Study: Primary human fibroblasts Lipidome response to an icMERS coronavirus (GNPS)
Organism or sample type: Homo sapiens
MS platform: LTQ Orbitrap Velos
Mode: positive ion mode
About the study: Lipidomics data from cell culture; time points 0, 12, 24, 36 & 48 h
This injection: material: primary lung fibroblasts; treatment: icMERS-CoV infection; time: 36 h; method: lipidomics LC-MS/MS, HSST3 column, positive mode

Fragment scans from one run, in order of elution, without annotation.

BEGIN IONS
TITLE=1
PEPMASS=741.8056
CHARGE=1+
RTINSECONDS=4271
610.6749 100
609.6709 39
132.1379 16
713.6755 6
608.6666 5
133.1412 5
139.0385 5
123.1165 3
592.6643 3
167.0694 3
97.1012 2
109.1007 2
END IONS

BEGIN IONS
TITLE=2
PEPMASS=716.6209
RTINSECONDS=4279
370.4215 100
698.8838 65
697.8734 56
699.7627 56
369.4432 53
371.4064 50
575.7312 25
658.8516 11
656.9720 10
602.8404 10
378.4551 7
686.9592 7
618.8041 7
603.8660 7
519.7767 6
657.9010 6
310.3713 5
632.7911 5
688.9930 5
680.9117 5
672.9240 4
589.8024 4
END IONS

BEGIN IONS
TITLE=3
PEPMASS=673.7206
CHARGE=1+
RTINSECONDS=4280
655.8352 100
589.7641 14
603.7460 14
547.7806 13
519.6296 13
561.7061 12
463.5522 12
491.5923 11
421.4999 11
655.2120 10
533.7366 10
575.7138 10
435.5172 10
657.7960 9
449.5330 9
617.7885 9
407.4759 9
393.4503 9
365.4191 8
351.3832 8
656.7808 8
658.8542 8
END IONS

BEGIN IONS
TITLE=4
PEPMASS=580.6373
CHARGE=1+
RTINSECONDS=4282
562.7956 100
563.7783 44
END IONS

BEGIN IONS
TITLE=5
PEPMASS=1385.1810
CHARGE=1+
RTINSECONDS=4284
781.9064 100
1368.5093 69
777.9496 35
825.7726 29
1326.5762 27
778.8972 27
782.8495 26
780.6222 22
1048.1720 20
783.7947 18
776.7175 18
809.8894 17
737.8388 14
763.7527 14
811.8241 13
756.9323 13
789.8054 13
761.7151 12
1092.3474 11
968.0623 10
752.8768 10
751.7916 9
END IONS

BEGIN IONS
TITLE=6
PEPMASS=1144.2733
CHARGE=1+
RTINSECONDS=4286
1144.2817 100
1126.1880 34
891.6799 17
892.7035 13
1127.3268 13
1070.3368 7
1084.3401 7
864.4774 6
1086.1272 6
1098.8239 6
1100.1757 5
1047.0288 5
938.2139 5
608.8913 4
810.6942 4
1081.8262 4
736.7948 4
1056.2269 4
776.0098 3
1032.3071 3
740.9368 3
775.1045 3
END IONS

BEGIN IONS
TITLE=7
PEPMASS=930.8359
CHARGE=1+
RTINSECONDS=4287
913.9912 100
629.6959 25
631.6890 24
628.7102 22
913.0780 21
630.6973 20
606.7211 18
607.6782 15
896.0023 15
605.6986 8
657.7410 8
656.7512 6
633.7970 6
627.7033 6
632.6949 6
603.6968 5
578.6733 4
602.7021 4
579.6796 4
580.6864 3
604.6816 3
601.6578 3
END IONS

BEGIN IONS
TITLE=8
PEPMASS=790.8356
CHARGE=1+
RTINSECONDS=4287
184.0727 100
185.0761 15
186.0772 5
123.1165 4
716.8001 4
109.1011 4
END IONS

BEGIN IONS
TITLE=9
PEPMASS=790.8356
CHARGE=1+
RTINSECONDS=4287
755.9175 100
773.9132 30
605.6456 22
772.9480 17
737.9270 11
184.0974 5
716.9109 4
755.0228 4
649.6845 3
772.0629 3
756.7749 2
END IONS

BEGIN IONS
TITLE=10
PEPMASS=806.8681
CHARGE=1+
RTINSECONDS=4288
184.0726 100
806.8765 67
437.1430 21
438.1469 20
640.6727 11
185.0764 8
217.1218 6
788.8506 5
534.5947 3
END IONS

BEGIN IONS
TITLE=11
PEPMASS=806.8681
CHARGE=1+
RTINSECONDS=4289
788.9374 100
789.8958 74
437.1859 47
771.9098 45
438.1761 33
184.0991 31
640.8586 26
770.9717 15
747.6326 10
748.8610 10
753.9711 9
730.9871 8
727.7361 8
439.2361 8
535.7019 8
731.9858 8
750.9910 7
734.8353 7
774.7849 6
751.8125 6
746.4136 6
743.9612 5
END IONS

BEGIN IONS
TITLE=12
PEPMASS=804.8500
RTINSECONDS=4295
787.0089 100
184.1328 59
769.9379 42
787.9401 41
437.2125 29
436.1953 25
435.2084 17
691.9491 12
744.8625 12
770.8344 9
576.8261 9
538.7473 8
772.9033 8
520.5910 8
536.6562 8
731.0010 8
768.8713 7
786.1156 6
480.4423 6
505.6754 5
746.8390 5
690.9353 5
END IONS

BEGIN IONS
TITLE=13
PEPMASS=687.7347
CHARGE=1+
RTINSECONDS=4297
669.7917 100
660.8513 15
631.7956 12
519.7168 12
435.5010 11
547.7311 10
617.8820 10
432.2455 10
491.5979 9
533.7158 9
575.7167 9
449.4309 9
418.5076 9
603.8022 9
477.5749 9
351.3929 9
463.5445 9
561.6908 9
670.7100 8
421.5193 8
379.4515 8
365.3819 8
END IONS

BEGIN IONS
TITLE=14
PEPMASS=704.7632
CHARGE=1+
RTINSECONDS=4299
687.8583 100
686.8848 85
340.4195 69
284.3326 53
380.4088 29
686.0312 28
184.0274 16
669.8488 16
668.8220 13
563.5447 9
326.3865 7
644.7239 7
646.8304 7
436.6650 7
392.4319 7
579.5636 7
673.9153 6
672.9669 6
662.8813 6
674.9429 6
675.9251 5
606.7777 5
END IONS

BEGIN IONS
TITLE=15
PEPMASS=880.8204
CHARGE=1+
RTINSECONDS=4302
579.7329 100
578.7820 77
580.6938 72
581.6681 72
607.6892 69
606.7216 55
577.8007 24
863.9688 21
605.7212 14
553.6995 7
552.7186 7
863.0289 5
551.7136 4
608.6771 3
609.6959 2
582.6204 2
END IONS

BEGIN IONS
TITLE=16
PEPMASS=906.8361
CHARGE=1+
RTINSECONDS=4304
607.6655 100
606.6862 93
605.6813 78
604.6873 47
889.9846 34
578.6633 25
579.6274 23
633.6764 21
632.7250 15
603.6993 14
577.6569 11
889.1263 7
661.7562 7
635.7106 5
634.7196 5
660.7374 4
550.6349 4
631.6666 4
551.6471 3
608.6788 3
END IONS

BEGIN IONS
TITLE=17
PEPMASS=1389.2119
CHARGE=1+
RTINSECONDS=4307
1372.1124 100
781.9666 74
763.9091 62
778.8977 60
765.8798 56
779.9514 52
753.7081 51
1372.8922 48
739.9354 45
1330.4722 42
762.9545 40
806.9292 37
767.8436 31
755.8641 29
1331.6266 29
738.8240 27
727.7681 24
828.9258 23
792.0923 23
1030.2983 22
793.8762 22
814.0463 21
END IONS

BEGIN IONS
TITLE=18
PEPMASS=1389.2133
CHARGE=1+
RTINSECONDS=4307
1371.5728 100
764.7250 55
762.8900 46
780.8298 41
754.9131 40
784.8085 39
605.6174 28
1329.2771 27
766.7781 25
765.8068 24
781.8160 21
780.1461 20
738.7523 20
1083.2271 18
753.8266 18
1357.4330 18
761.7385 18
800.8938 17
1289.5398 16
1372.4435 16
988.8845 16
779.1190 16
END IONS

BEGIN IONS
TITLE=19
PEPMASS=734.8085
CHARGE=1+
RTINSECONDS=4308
717.8807 100
717.0527 29
715.9280 13
184.0508 8
367.2359 3
718.5410 3
END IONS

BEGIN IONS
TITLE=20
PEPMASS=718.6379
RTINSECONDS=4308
370.3948 100
371.4024 49
369.4000 47
577.6067 42
701.8010 34
700.8492 25
699.8433 13
351.4318 5
184.0044 5
340.4173 5
521.7062 3
683.0149 3
683.8740 3
657.9453 3
520.7339 3
673.8185 3
658.6907 2
368.4039 2
672.7477 2
394.4576 2
660.8184 2
681.8230 2
END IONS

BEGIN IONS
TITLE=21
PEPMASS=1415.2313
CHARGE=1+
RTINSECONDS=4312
791.8551 100
811.9521 93
1397.8539 73
810.8228 72
790.8231 69
765.8251 63
781.8511 60
783.7959 51
833.7869 51
1398.7178 48
783.0295 43
839.0223 39
1134.7034 38
808.1025 35
839.8799 33
779.8553 33
812.6650 32
813.4800 31
766.7697 29
1399.3408 29
1297.4941 29
819.0880 28
END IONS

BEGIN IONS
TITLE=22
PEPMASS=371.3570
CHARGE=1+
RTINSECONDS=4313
244.2021 100
259.2278 90
289.3200 86
245.2049 85
261.2461 80
260.2355 78
275.3226 77
258.2720 64
204.1998 58
217.2715 53
234.2350 50
288.3143 49
205.2339 47
190.1900 44
216.1702 42
148.0715 42
203.2166 40
161.1136 40
163.2099 39
235.2948 37
231.2165 36
247.2360 36
END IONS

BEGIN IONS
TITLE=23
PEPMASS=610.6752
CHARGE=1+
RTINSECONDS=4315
591.9576 100
592.8788 6
END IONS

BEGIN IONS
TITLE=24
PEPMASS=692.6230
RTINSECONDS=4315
675.8248 100
370.3888 49
674.8455 30
371.4106 29
369.3586 24
646.8157 6
325.3087 3
632.8217 3
660.8659 2
634.7080 2
340.3523 2
END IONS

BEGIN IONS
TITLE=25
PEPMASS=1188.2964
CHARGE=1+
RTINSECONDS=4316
608.6678 100
580.6373 97
296.3302 14
352.3923 13
324.3613 7
590.6583 6
562.6261 6
268.2991 3
END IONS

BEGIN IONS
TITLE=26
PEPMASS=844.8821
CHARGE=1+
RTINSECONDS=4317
184.0725 100
185.0759 12
827.8762 7
97.1011 3
123.1166 3
109.1009 2
769.8593 2
END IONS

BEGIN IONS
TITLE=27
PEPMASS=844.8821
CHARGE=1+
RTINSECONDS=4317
827.9823 100
828.9708 43
809.9462 17
811.0205 10
787.9833 8
785.9749 8
184.0275 7
813.8695 7
789.9478 5
577.8463 5
800.2649 5
803.9905 4
589.7743 4
561.7439 3
812.0811 3
505.7881 3
771.9440 3
660.8859 3
818.1764 3
563.6473 3
716.9591 3
791.8862 3
END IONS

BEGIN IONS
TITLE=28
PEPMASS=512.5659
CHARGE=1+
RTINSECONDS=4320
358.3941 100
357.3909 97
356.3877 18
339.3780 3
340.3842 3
123.1155 2
END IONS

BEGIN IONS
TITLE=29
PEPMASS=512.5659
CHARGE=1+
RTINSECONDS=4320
359.2619 100
495.5114 40
494.4799 33
452.4756 10
327.2699 9
476.5189 6
341.6801 5
382.3939 4
454.4446 3
466.6566 3
478.6879 2
504.3101 2
369.3936 2
410.4890 2
372.2838 2
351.1862 2
END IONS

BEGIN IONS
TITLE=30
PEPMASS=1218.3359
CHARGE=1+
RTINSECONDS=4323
609.6713 100
608.6678 52
610.6748 50
296.3303 2
END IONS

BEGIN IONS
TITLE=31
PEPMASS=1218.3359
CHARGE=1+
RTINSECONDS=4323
609.8135 100
608.8723 47
610.7651 47
END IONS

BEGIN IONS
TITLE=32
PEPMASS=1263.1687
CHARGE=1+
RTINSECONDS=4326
652.6163 100
1246.2543 79
653.6634 61
680.6744 49
1247.4896 26
1229.9452 24
1204.2255 23
638.7957 19
639.6964 19
801.7893 18
681.6367 18
1132.4580 17
507.0240 13
688.9579 13
1236.3441 13
654.7174 12
1014.2100 12
903.6523 11
1092.3127 11
655.5033 11
636.7180 11
869.0360 10
END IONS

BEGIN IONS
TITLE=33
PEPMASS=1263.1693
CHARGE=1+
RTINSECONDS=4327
1245.3322 100
680.8071 91
652.6541 81
638.5745 39
1246.2351 27
653.7388 23
681.6554 23
1233.0398 20
666.7789 16
1202.8845 13
1236.0311 13
1189.3931 12
658.7927 12
1148.6270 10
688.9484 10
625.6855 10
624.6058 9
1201.1378 9
939.2552 9
1217.6725 9
575.4954 8
702.7542 8
END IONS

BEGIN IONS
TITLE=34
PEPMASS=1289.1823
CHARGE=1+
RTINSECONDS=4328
680.6802 100
1271.4507 66
652.7235 52
678.6535 33
681.7701 25
653.7294 23
638.7305 23
682.7515 22
1089.9573 16
666.7384 14
654.8304 14
706.7334 14
684.7872 14
1229.3300 14
683.7183 13
712.6947 11
711.7815 11
725.4117 10
710.8064 7
907.3066 7
1177.1528 7
1021.0757 7
END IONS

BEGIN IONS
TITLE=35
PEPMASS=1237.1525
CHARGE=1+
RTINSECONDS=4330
1219.3422 100
610.6357 40
1201.5382 19
1177.3644 15
1220.4171 13
652.7504 12
1175.6073 11
654.8343 8
1105.2264 7
1159.9700 7
1205.3263 7
624.6805 6
608.6809 6
1161.4279 6
653.7010 5
939.0011 5
1025.4268 5
626.8141 5
973.2551 5
1166.2480 5
728.6528 5
1021.3682 5
END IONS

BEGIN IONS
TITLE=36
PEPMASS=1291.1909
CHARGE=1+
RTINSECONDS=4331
680.6518 100
708.8074 21
1273.4122 12
694.7651 9
652.7529 6
681.6816 6
682.7561 4
1274.2654 3
686.7203 3
653.7688 3
1231.2817 3
1259.4607 2
1247.5394 2
702.7811 2
END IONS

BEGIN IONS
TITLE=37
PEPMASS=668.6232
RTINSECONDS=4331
370.3687 100
371.4060 57
369.3625 44
650.9271 28
651.7768 16
650.1193 7
610.6356 5
311.3601 4
608.6493 3
579.1429 3
592.6639 3
633.7000 3
594.5945 2
632.7311 2
372.2249 2
550.7368 2
607.8400 2
634.5142 2
612.7104 2
END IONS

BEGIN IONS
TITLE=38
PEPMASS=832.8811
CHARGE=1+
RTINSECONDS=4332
797.9823 100
815.9554 29
814.9203 28
780.0179 9
759.0367 7
355.1168 5
797.1021 4
564.7135 2
772.8658 2
END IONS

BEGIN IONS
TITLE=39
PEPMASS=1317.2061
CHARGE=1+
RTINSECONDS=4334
680.8074 100
708.7616 77
736.7668 51
1299.4176 25
734.9022 16
706.8068 16
694.7766 15
710.8399 14
682.6720 10
681.7677 10
711.7943 9
1281.4706 9
722.8070 8
692.6796 8
666.6719 7
712.7887 6
1298.5919 6
933.1157 6
709.8698 5
1049.0583 5
740.8539 5
678.8776 5
END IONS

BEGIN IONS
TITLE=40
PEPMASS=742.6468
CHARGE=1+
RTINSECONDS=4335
611.8160 100
610.8301 71
724.9768 28
474.6644 21
609.8614 19
725.8464 10
601.7160 9
724.2770 8
516.7448 6
682.7765 6
684.7191 5
612.6477 4
700.9966 4
558.7600 4
476.6756 4
609.1736 3
714.9313 3
504.6604 3
502.6976 2
546.6725 2
710.9585 2
532.8311 2
END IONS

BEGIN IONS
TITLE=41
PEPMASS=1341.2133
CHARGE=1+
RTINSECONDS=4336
734.9363 100
737.9315 94
736.8026 75
735.7945 56
1324.3687 54
739.8852 53
762.8625 35
781.9121 33
706.6777 27
765.8849 26
1295.3340 22
708.7490 22
764.2559 19
767.0446 19
678.9036 19
751.8849 17
709.7826 17
730.7422 16
1298.5590 16
1325.5120 15
713.7501 15
1280.5468 14
END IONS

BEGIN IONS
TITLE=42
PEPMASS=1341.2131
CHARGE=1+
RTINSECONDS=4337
736.7631 100
765.8203 82
764.9247 70
738.7932 67
734.7612 59
1323.5673 45
737.8163 44
708.6876 36
706.8365 35
754.8368 32
732.7894 29
766.8530 28
724.6764 26
1193.1521 21
1112.2393 18
1266.3788 18
577.5468 16
735.7747 16
1215.4784 16
1264.4739 15
1097.3230 15
1102.1251 14
END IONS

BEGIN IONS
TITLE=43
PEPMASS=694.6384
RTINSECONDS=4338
370.4088 100
371.3903 59
369.3959 46
677.7600 36
630.8299 22
676.8486 15
675.8741 7
327.3152 4
634.8723 4
648.7499 4
566.7968 3
326.3655 2
END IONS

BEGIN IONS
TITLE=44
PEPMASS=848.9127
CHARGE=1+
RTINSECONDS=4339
832.0071 100
575.6174 69
831.0990 66
577.6321 58
814.0216 57
549.5990 56
551.6714 28
603.6171 13
813.2229 11
796.1144 9
830.3634 8
184.1564 7
547.6608 6
774.0560 6
790.9663 5
792.9475 5
777.0012 4
577.0090 4
819.0844 4
579.6713 4
789.1217 4
663.7980 4
END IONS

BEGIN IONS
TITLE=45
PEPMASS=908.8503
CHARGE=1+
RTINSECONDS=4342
607.7072 100
606.7442 84
608.7067 33
609.7184 33
605.7456 27
635.7441 21
634.7479 17
579.6847 14
580.6949 13
891.9740 13
581.6874 11
578.7003 10
891.1055 6
633.7367 4
552.6459 4
553.7157 3
577.6682 3
END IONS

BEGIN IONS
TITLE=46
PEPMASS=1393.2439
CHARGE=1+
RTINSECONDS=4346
1376.5314 100
790.8326 69
784.0239 53
791.8523 49
1375.6378 36
766.8716 36
767.9305 25
1334.4653 25
765.8523 22
803.8346 21
794.1034 20
831.8062 17
1348.3430 17
786.5974 17
782.9352 15
769.8912 15
1362.3679 15
739.7531 14
812.1207 14
759.9928 14
1126.3350 14
850.0261 12
END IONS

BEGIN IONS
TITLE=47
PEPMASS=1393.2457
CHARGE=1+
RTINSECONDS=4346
1375.6165 100
766.7316 85
764.8160 71
790.8667 67
765.8817 56
781.8459 43
1333.6870 34
782.7727 27
764.0486 20
809.9117 19
786.9265 18
1374.6011 18
767.8038 17
1357.6298 16
784.7725 15
816.9246 14
1361.4305 14
655.7471 13
806.8807 12
792.8936 12
818.8685 12
740.1837 12
END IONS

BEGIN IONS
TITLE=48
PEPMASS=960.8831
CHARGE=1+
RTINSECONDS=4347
944.0568 100
661.7749 89
632.7512 80
633.7378 80
660.7880 77
689.7893 60
631.7512 55
604.7100 45
688.8046 44
605.6965 43
943.1820 28
659.7985 27
687.7924 20
603.6945 18
926.0164 13
686.7896 8
576.6821 6
662.8036 6
942.3782 6
658.8019 5
663.8005 5
577.6637 5
END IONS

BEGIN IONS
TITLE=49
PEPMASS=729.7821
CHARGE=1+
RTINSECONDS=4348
711.8760 100
702.9104 32
645.7488 14
460.5497 13
603.8239 13
710.9938 12
477.5753 12
519.6328 11
432.5146 11
561.6654 11
673.8564 11
547.6377 11
463.5477 10
435.5092 9
575.7742 9
631.7908 9
659.9144 9
589.7313 9
611.8223 8
617.8320 8
712.8942 8
421.4982 8
END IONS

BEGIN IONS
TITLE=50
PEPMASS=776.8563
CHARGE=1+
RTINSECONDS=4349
759.9867 100
759.1117 29
392.4294 5
758.0188 3
385.3343 2
END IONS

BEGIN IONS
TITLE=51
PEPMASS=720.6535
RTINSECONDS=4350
184.0726 100
356.3867 14
300.3247 14
338.3776 12
352.2332 6
590.6250 5
351.2266 5
328.3557 4
95.0851 4
354.3664 3
386.1723 3
482.5671 3
282.3137 3
271.2683 2
352.3598 2
657.1241 2
628.6840 2
239.2158 2
172.9610 2
END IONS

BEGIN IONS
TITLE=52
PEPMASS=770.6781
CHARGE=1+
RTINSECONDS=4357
638.8396 100
639.8043 74
369.3669 67
637.9393 32
752.9274 31
753.7837 27
751.8917 18
629.7311 15
558.6700 4
636.9037 4
712.8571 4
502.6782 4
574.8425 3
516.6777 3
710.8088 3
END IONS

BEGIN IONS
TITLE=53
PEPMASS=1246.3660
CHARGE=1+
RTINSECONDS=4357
637.7029 100
609.6712 97
638.7062 52
608.6676 49
636.6989 46
610.6747 44
352.3922 4
353.3963 3
296.3296 3
591.6600 2
END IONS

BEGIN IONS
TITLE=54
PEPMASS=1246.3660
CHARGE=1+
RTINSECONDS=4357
637.8408 100
609.8361 89
638.7833 52
636.8708 48
608.8313 46
610.7903 42
639.4657 3
611.4204 2
END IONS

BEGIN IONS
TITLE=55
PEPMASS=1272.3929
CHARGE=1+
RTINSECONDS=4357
637.7036 100
638.7068 49
636.6994 48
619.6935 2
END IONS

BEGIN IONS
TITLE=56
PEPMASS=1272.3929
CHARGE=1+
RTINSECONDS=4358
637.8857 100
636.9760 53
638.8101 51
END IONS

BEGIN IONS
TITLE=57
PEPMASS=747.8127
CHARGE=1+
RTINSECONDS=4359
730.9008 100
729.8135 95
606.6432 81
184.0234 26
687.7810 17
379.3571 15
370.3882 14
371.4172 14
712.8922 14
711.8881 11
605.7805 7
689.7394 7
715.8945 7
732.0706 6
185.0376 6
719.1042 5
713.9678 5
703.8085 5
705.9076 5
423.4706 5
704.7212 5
478.5620 4
END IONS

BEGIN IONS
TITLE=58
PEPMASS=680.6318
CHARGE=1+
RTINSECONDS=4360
492.5475 100
357.3909 65
356.3870 57
338.3765 41
520.5791 34
590.6573 27
282.3143 20
310.3459 18
339.3794 18
324.3329 12
323.3272 11
366.4069 11
268.2992 10
356.3057 10
606.6956 10
576.6459 9
358.3926 8
296.3321 8
254.2838 7
340.3833 6
606.3821 6
300.3279 5
END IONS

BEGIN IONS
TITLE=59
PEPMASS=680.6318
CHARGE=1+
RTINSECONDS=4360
492.6713 100
590.8096 88
369.4186 73
662.7585 65
520.6440 37
663.7626 30
576.7722 18
620.7495 15
324.3151 15
521.6601 15
624.5613 14
606.8651 13
604.7390 12
323.3756 11
662.0586 10
622.5305 10
358.4411 9
522.7778 8
548.7648 5
594.8083 4
582.8395 4
534.7512 4
END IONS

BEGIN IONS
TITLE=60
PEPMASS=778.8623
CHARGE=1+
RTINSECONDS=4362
761.9589 100
761.1129 31
392.4475 10
760.0851 8
387.3531 5
743.7817 5
637.5790 4
408.3461 3
370.3345 2
718.8258 2
END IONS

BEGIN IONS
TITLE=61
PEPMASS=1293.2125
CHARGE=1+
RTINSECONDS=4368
1275.3738 100
709.7706 52
1041.6726 42
681.7557 41
680.7022 33
1082.1802 32
682.8365 26
666.8115 26
1219.4454 20
1233.4484 19
694.8344 18
708.7255 17
710.6780 16
1257.3960 16
652.7347 15
695.8334 13
1039.8900 11
1276.3988 10
653.5909 10
1098.2181 10
1123.2737 10
1007.3264 10
END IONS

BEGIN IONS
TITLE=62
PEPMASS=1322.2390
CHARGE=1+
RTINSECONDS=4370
695.7366 100
1304.3898 74
694.8858 58
737.3907 52
738.8933 37
709.8353 31
738.1150 25
739.8414 24
1106.3552 23
710.8016 21
681.7505 19
1305.5393 17
1259.4202 14
670.0503 14
1286.4261 13
1049.2299 12
722.9386 11
766.2147 10
1248.5059 10
1218.5555 10
1262.9426 10
1260.7557 9
END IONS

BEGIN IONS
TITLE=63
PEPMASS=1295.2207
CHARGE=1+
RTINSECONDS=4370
1277.4530 100
1276.6030 55
708.8485 44
736.8031 43
1042.8788 41
1044.0155 24
692.7003 24
1124.2441 20
1041.6855 18
734.8448 17
790.6239 16
1240.3739 16
684.7532 15
681.7355 15
1235.4109 15
586.9238 14
1278.7433 14
638.7532 14
667.9092 14
1031.2365 14
694.7472 13
519.4150 13
END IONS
